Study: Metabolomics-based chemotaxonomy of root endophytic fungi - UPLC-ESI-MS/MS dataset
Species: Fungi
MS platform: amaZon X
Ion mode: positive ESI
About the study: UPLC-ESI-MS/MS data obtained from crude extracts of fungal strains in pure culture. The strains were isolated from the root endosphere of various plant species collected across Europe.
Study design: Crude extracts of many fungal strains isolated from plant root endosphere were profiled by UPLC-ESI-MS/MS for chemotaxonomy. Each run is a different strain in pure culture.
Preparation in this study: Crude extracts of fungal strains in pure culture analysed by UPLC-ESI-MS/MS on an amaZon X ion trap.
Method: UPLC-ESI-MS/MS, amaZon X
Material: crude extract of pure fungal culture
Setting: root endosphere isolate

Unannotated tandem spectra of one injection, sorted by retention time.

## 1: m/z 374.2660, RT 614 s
strong (>30%): 354.2001 356.2085
medium (5-30%): 144.0795 175.2281 187.1302 198.1138 344.1978 346.2014 355.1840 357.2284

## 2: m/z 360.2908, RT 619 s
strong (>30%): 332.2014 342.1915
medium (5-30%): 175.1381 177.1793 186.0399 333.1871 343.1660
weak (<5%): 156.1100 170.0945 205.1756

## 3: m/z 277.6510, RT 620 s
strong (>30%): 121.1463 135.1243 149.0856 161.1732 165.1235 179.1563 207.1471 219.9503 241.2781 259.1926

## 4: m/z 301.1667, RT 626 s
strong (>30%): 283.0977
medium (5-30%): 199.2267 219.0820 240.1415 244.9840 264.9657 276.9184 281.0411 282.1125 290.8665

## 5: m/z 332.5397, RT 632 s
strong (>30%): 240.2727
medium (5-30%): 241.2625 271.1338 275.0783 296.3062 310.0871 312.2688 313.2082 314.0726 324.1428

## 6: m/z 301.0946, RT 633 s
strong (>30%): 281.1016 283.0983
medium (5-30%): 187.0446 188.9891 231.0431 243.0956 255.1026 257.0992 265.0961 282.1850

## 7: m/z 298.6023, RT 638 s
strong (>30%): 280.0531
medium (5-30%): 268.2599

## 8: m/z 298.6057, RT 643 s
strong (>30%): 279.1610
medium (5-30%): 180.0081 181.1465 243.2398 268.0843 268.2757 269.2711 278.1781 279.9529 280.2768

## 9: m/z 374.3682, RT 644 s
strong (>30%): 356.2155
medium (5-30%): 144.0485 170.0679 175.1817 177.1278 200.0859 346.1952 347.1580 357.1961
weak (<5%): 205.1734

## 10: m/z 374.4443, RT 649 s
strong (>30%): 356.1971
medium (5-30%): 170.0866 175.1590 177.1751 200.0777 346.1988 347.2224 357.2012
weak (<5%): 144.1059 184.1049

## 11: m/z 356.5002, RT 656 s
strong (>30%): 213.1573 302.1617 303.0835 314.1798 315.1253
medium (5-30%): 144.0290 184.1383 214.0939 326.1255 339.1442

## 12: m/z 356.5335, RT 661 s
strong (>30%): 213.1628 302.1668 314.1392
medium (5-30%): 144.0309 184.1114 260.0990 281.2005 288.0989 300.0816 326.2541

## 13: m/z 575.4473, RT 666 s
strong (>30%): 455.3523
medium (5-30%): 456.3419 457.3217 495.3052 496.3598
weak (<5%): 239.0627 471.3113

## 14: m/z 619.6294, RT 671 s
strong (>30%): 499.3286
medium (5-30%): 500.3479 539.3816 540.3185
weak (<5%): 501.3640

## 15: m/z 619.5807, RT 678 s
strong (>30%): 499.3684
medium (5-30%): 500.3449 539.3311
weak (<5%): 540.2947 561.3848

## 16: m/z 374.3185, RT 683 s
strong (>30%): 356.1953
medium (5-30%): 170.0965 175.1434 177.1884 200.0736 344.1895 346.2203 347.2271 357.1964
weak (<5%): 354.2178

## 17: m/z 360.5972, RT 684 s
strong (>30%): 268.3205
medium (5-30%): 185.0683 217.1938 269.2903 313.0533 323.1770 332.2265 341.2706 342.1805 348.0176

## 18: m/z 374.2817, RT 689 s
strong (>30%): 346.2198 356.1866
medium (5-30%): 144.0786 170.1181 175.1341 184.0979 200.0703 347.2573 357.2057
weak (<5%): 177.1714

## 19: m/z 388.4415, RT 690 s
strong (>30%): 360.2026 370.1858
medium (5-30%): 170.0876 184.0787 189.1814 191.1674 219.1586 361.2709 371.1747
weak (<5%): 198.1227

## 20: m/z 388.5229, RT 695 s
strong (>30%): 360.2074 370.1716
medium (5-30%): 170.0875 184.0934 188.9531 191.1601 217.1159 361.2175 369.1585 371.2171

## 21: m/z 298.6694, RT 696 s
strong (>30%): 149.1806 263.2226 279.1538 281.0719
medium (5-30%): 123.1357 147.0530 180.0844 186.8345 205.0530 269.1160

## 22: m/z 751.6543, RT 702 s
strong (>30%): 631.3989 632.4416 709.3446 711.2950
medium (5-30%): 569.1837 705.3708 710.3280 731.8195 733.1236 734.0489

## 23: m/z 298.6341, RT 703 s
strong (>30%): 169.0755 212.2406 257.1126 268.2604 269.2768 279.0898 281.1212 295.3405 297.0249
medium (5-30%): 147.1458

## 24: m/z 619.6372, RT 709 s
strong (>30%): 499.3255
medium (5-30%): 437.2478 472.6843 500.3603 539.3690 575.0958 575.3235 579.1385 600.2248 601.1076

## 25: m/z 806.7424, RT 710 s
strong (>30%): 384.1561 545.2170 645.2617
medium (5-30%): 266.1224 385.1575 546.2130 646.2453 647.2482
weak (<5%): 284.1357 402.2158

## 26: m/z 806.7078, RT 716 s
strong (>30%): 384.1738 545.2096 645.2551 646.2444
medium (5-30%): 266.0856 385.1662 402.1615 546.1715 647.2542
weak (<5%): 284.0828

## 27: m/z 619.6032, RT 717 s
strong (>30%): 499.3176 500.3586
medium (5-30%): 437.1882 501.3990 539.3159 583.0461 600.2543 601.1912 601.4075 602.2760

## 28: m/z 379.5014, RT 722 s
strong (>30%): 145.1073 199.1392 253.1669 295.2442 309.1834
medium (5-30%): 185.1883 239.2058 254.1602 271.1495 296.2213

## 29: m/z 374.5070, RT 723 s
strong (>30%): 356.1911
medium (5-30%): 170.1441 175.1248 177.1852 200.0721 346.1868 347.2438 357.2082
weak (<5%): 144.1028 249.0787

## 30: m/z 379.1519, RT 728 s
strong (>30%): 157.0919 159.1415 171.1046 197.1048 253.1608 293.1812
medium (5-30%): 142.0841 185.1176 199.0955 251.1829

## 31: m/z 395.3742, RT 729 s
strong (>30%): 251.1933 269.1747 293.2197 311.2216 377.2899
medium (5-30%): 253.1693 307.2057 312.1808 325.2191 378.2783

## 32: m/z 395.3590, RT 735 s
strong (>30%): 269.1696 293.2118 311.1851 377.3063
medium (5-30%): 251.1753 268.1782 307.1978 325.3156 335.2360 378.2929

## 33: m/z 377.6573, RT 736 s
strong (>30%): 157.1123 159.1742 171.0982 197.0760 209.0630 251.2396 253.1167 293.1479 348.1624 358.2214

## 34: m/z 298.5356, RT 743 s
strong (>30%): 111.0950 122.1154 176.9906 189.1809 225.1155 243.1154 255.9278 280.1382 281.0601 283.0260

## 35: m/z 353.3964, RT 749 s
strong (>30%): 174.0820 232.1305 233.1468 313.3392 330.9596 334.1724 335.2134 335.3818
medium (5-30%): 269.0219 333.1185

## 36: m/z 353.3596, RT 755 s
strong (>30%): 265.1780 300.3030 305.2324 330.0218 333.3077 334.0752 334.2895 335.1978
medium (5-30%): 215.0260 310.2804

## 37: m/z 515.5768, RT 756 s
strong (>30%): 415.1623 457.3548
medium (5-30%): 345.6915 350.2711 439.1402 458.4050 492.0705 496.2017 497.1223 498.3380

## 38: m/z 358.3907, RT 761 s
strong (>30%): 330.2079 340.2015
medium (5-30%): 128.0785 154.0863 175.1572 177.1833 184.0880 205.2285 331.2459 341.1961

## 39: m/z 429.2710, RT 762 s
strong (>30%): 287.1568 383.2765 393.2874 411.2725 412.2707
medium (5-30%): 241.2087 285.1870 288.1876 365.3162 394.2950

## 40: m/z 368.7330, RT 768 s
strong (>30%): 152.9904 177.1158 213.1468 217.2718 287.3608 301.3029 324.1823 349.3669 350.3027 351.1181

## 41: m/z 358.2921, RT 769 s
strong (>30%): 330.2001 340.2061
medium (5-30%): 154.0926 163.0701 168.1089 177.1678 184.0152 329.2501 338.2984 341.2455

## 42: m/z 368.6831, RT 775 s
strong (>30%): 324.3432
medium (5-30%): 212.1396 263.0308 269.2293 282.0803 308.2573 328.9282 344.0571 347.8043 349.0454

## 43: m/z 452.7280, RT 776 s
strong (>30%): 312.3608
medium (5-30%): 310.3659 313.3612
weak (<5%): 309.1710

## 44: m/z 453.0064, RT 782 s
strong (>30%): 172.1784 295.1301 309.1700 313.3897 325.1508 411.1688 413.2051 431.9342
medium (5-30%): 432.4467 433.1960

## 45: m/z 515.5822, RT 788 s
strong (>30%): 395.2858 435.3249
medium (5-30%): 396.2530 436.3047
weak (<5%): 347.2659 397.3158

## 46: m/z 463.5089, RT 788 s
strong (>30%): 355.1622
medium (5-30%): 356.2423 377.1413 407.1643 413.4679 445.2671 446.1284
weak (<5%): 292.9905 339.0535 444.3815

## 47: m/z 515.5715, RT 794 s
strong (>30%): 395.3104 435.3145
medium (5-30%): 256.2919 257.2618 283.2935 284.2588 312.3433 396.3018 436.3299
weak (<5%): 285.2361

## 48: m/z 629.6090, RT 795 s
strong (>30%): 335.1743 445.3212 517.2946 610.5427 611.4491
medium (5-30%): 317.2118 336.1658 518.2610 560.2397 612.4196

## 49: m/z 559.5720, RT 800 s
strong (>30%): 439.3485
medium (5-30%): 440.3576 479.3133
weak (<5%): 441.3100 471.2130 480.3045 540.4380 541.2134

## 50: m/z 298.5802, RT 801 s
strong (>30%): 149.0780 180.1452 186.9183 211.2224 225.1704 237.1808 256.2373 279.1293 280.1080 281.0225

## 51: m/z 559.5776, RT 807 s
strong (>30%): 439.3396 479.3331
medium (5-30%): 440.3541 480.3303 515.3729 517.1409 540.2272 540.7118 541.2485 543.3267

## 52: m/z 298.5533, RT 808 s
strong (>30%): 153.0044 186.0916 186.9342 195.0530 241.2406 253.0050 260.0844 279.9249 280.7492 281.1281

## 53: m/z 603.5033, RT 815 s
strong (>30%): 483.3592
medium (5-30%): 484.3039 523.3483
weak (<5%): 239.0518 485.3032 499.3234 524.3516 561.0197

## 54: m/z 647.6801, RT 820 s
strong (>30%): 527.3469
medium (5-30%): 441.2689 528.3529 567.3465
weak (<5%): 529.4690 568.3902 603.2809 629.3206

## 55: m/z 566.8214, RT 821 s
strong (>30%): 341.3032 387.2446 551.3599
medium (5-30%): 177.1672 327.1768 342.3189 387.7395 388.1967 397.0014 463.3515

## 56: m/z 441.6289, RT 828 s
strong (>30%): 233.1341 235.0867 269.0976 422.2435 423.3450
medium (5-30%): 151.0530 161.1373 287.1680 343.2688 398.4282

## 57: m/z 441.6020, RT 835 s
strong (>30%): 177.1639 261.1157 300.7592 357.2276 395.3324 396.2159 397.2164 423.1552 423.3489 424.3026

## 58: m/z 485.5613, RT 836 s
strong (>30%): 305.1362 405.2930 407.2622 429.2778 439.1444 443.2587 445.2280 455.2453 466.3259 467.2447

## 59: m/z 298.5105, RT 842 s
strong (>30%): 171.1324 179.9749 182.8041 187.0251 199.1490 215.1156 219.1885 252.7253 254.2092 279.1102

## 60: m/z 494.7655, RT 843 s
strong (>30%): 270.3026
medium (5-30%): 268.3104 298.3384
weak (<5%): 272.3433 433.3750 479.4774
